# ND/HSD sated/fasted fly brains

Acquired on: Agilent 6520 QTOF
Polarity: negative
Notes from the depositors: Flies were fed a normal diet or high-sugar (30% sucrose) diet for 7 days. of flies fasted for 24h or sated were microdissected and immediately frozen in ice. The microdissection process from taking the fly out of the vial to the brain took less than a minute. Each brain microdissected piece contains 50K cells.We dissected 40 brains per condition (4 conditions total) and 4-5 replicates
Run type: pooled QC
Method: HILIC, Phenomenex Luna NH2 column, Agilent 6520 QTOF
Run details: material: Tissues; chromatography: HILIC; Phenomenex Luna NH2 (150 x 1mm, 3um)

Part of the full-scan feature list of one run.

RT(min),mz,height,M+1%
26.00,150.940,8.9e2,-
26.01,413.877,1.9e3,-
26.01,330.848,1.0e3,-
26.01,312.985,9.6e2,-
26.01,593.778,8.1e2,-
26.01,319.888,8.0e2,-
26.01,491.801,7.8e2,-
26.01,598.819,7.1e2,-
26.08,276.929,9.8e2,-
26.08,253.020,9.5e2,-
26.10,353.856,1.2e3,-
26.10,77.041,1.0e3,-
26.10,150.938,8.3e2,-
26.10,551.812,7.2e2,-
26.10,354.958,7.1e2,-
26.11,122.035,1.1e3,-
26.13,354.854,1.3e3,-
26.13,155.059,9.1e2,-
26.13,233.041,8.5e2,-
26.15,442.868,1.4e3,30
26.18,288.907,1.7e3,-
26.18,838.746,8.2e2,-
26.18,255.232,7.0e2,-
26.20,285.098,9.5e2,-
26.21,252.924,1.1e3,-
26.21,270.932,1.1e3,-
26.21,595.791,8.5e2,-
26.21,362.897,6.9e2,-
26.23,212.916,7.4e2,-
26.25,295.891,7.4e2,-
26.28,551.822,8.3e2,-
26.28,233.047,7.9e2,-
26.30,505.989,1.4e3,-
26.30,640.782,9.5e2,-
26.30,516.804,7.7e2,-
26.31,413.867,1.8e3,-
26.31,621.825,8.0e2,-
26.33,658.790,1.2e3,-
26.33,138.939,1.1e3,-
26.33,175.958,7.3e2,-
26.35,1002.922,1.3e3,-
26.35,426.025,8.7e2,-
26.36,983.994,7.3e2,-
26.38,208.075,7.2e2,-
26.40,330.845,9.2e2,-
26.41,285.100,8.8e2,-
26.43,597.818,7.6e2,-
26.46,332.888,8.8e2,-
26.46,716.758,8.6e2,-
26.46,551.811,7.9e2,-
26.48,252.923,1.3e3,-
26.48,314.895,1.1e3,-
26.50,736.769,7.2e2,-
26.50,716.764,7.1e2,60
26.51,372.868,1.7e3,-
26.51,235.920,7.3e2,-
26.53,413.875,1.8e3,-
26.53,176.980,9.0e2,-
26.55,413.824,1.9e3,-
26.55,330.906,1.8e3,-
26.55,537.809,1.0e3,-
26.55,597.820,9.8e2,-
26.55,312.983,8.0e2,-
26.56,197.038,8.8e2,-
26.56,330.851,8.5e2,-
26.56,255.230,8.3e2,-
26.56,733.770,7.1e2,-
26.58,313.904,8.9e2,-
26.58,516.799,7.5e2,-
26.60,176.046,1.8e3,-
26.60,371.868,1.6e3,-
26.60,379.906,1.0e3,-
26.60,581.813,9.1e2,52
26.60,984.006,8.3e2,-
26.61,270.884,2.4e3,-
26.61,596.814,1.8e3,-
26.61,314.892,1.6e3,-
26.61,374.854,1.5e3,-
26.61,252.924,1.4e3,-
26.61,157.125,1.1e3,-
26.61,337.061,9.6e2,-
26.61,287.912,9.2e2,-
26.63,132.937,2.3e3,-
26.63,612.785,1.5e3,62
26.63,276.879,1.2e3,-
26.63,630.794,1.2e3,-
26.63,150.939,1.1e3,-
26.63,198.996,8.6e2,-
26.63,864.739,8.4e2,-
26.63,452.827,8.0e2,-
26.63,559.806,7.5e2,-
26.63,330.996,7.1e2,-
26.65,380.904,2.1e3,40
26.65,176.934,1.4e3,-
26.65,208.070,1.0e3,-
26.65,408.877,7.6e2,-
26.65,354.960,7.0e2,-
26.66,734.769,1.5e3,-
26.66,672.754,8.6e2,-
26.66,177.039,8.0e2,-
26.71,553.819,1.7e3,-
26.71,176.975,9.8e2,-
26.71,561.810,7.5e2,-
26.71,654.753,7.3e2,-
26.73,533.812,2.5e3,-
26.73,138.936,1.6e3,-
26.73,379.909,1.0e3,-
26.73,761.768,9.9e2,-
26.73,735.768,8.6e2,-
26.73,674.798,7.5e2,-
26.75,413.863,1.9e3,-
26.75,254.906,1.6e3,-
26.75,198.953,1.2e3,-
26.75,637.782,9.7e2,-
26.76,683.791,9.7e2,-
26.76,408.823,7.0e2,-
26.78,252.928,1.3e3,-
26.78,516.804,9.1e2,-
26.78,94.981,7.8e2,-
26.78,295.890,7.4e2,-
26.78,582.815,7.1e2,-
26.80,759.770,1.1e3,-
26.80,270.933,1.0e3,-
26.80,1017.062,7.7e2,-
26.80,701.801,7.6e2,-
26.80,378.990,6.9e2,-
26.85,595.800,9.6e2,-
26.90,166.024,2.2e3,21
26.90,212.913,1.4e3,-
26.90,432.832,1.1e3,-
26.90,550.767,9.7e2,-
26.90,431.831,9.1e2,-
26.90,708.775,7.0e2,-
26.91,580.814,2.4e3,-
26.91,192.905,2.1e3,-
26.91,490.801,2.0e3,-
26.91,260.920,1.9e3,-
26.91,330.849,1.8e3,-
26.91,1041.042,1.7e3,-
26.91,253.020,1.6e3,-
26.91,312.983,1.3e3,-
26.91,663.788,1.2e3,63
26.91,390.869,8.9e2,-
26.91,235.921,8.4e2,-
26.91,343.993,8.2e2,-
26.91,193.053,7.8e2,-
26.91,392.856,7.5e2,-
26.91,141.018,7.3e2,-
26.91,373.866,7.1e2,-
26.93,458.830,2.3e3,-
26.93,371.868,2.3e3,-
26.93,416.873,2.1e3,-
26.93,137.937,1.9e3,-
26.93,760.767,1.6e3,-
26.93,77.041,1.6e3,-
26.93,637.786,1.3e3,-
26.93,345.013,9.0e2,-
26.93,598.825,7.9e2,-
26.95,638.783,2.4e3,55
26.95,122.034,1.9e3,-
26.95,681.793,1.4e3,-
26.95,252.925,1.2e3,-
26.95,199.000,1.0e3,-
26.95,434.969,7.2e2,-
26.96,596.817,2.0e3,-
26.96,442.871,1.7e3,-
26.96,98.953,8.7e2,-
26.98,381.906,1.0e3,-
26.98,319.888,1.0e3,-
26.98,742.758,7.1e2,-
27.00,312.989,1.3e3,-
27.00,640.783,1.1e3,-
27.00,478.836,1.1e3,-
27.00,838.743,1.0e3,73
27.00,295.887,8.8e2,-
27.00,684.789,7.5e2,46
27.00,735.776,7.3e2,-
27.01,700.798,1.5e3,-
27.01,314.893,1.5e3,-
27.01,554.816,1.3e3,-
27.01,581.808,1.1e3,-
27.01,287.915,9.4e2,-
27.01,382.901,7.0e2,-
27.03,682.790,1.9e3,-
27.03,254.907,1.5e3,-
27.03,544.847,1.1e3,-
27.03,621.825,1.1e3,-
27.03,175.956,9.6e2,-
27.03,254.955,8.4e2,-
27.05,276.930,1.3e3,-
27.05,597.821,9.5e2,-
27.05,296.884,7.8e2,-
27.05,593.780,7.0e2,-
27.06,226.012,1.2e3,-
27.06,1030.012,8.6e2,-
27.08,413.875,2.1e3,-
27.08,196.906,2.1e3,-
27.08,354.856,1.9e3,-
27.08,330.912,1.7e3,24
27.08,657.793,1.7e3,-
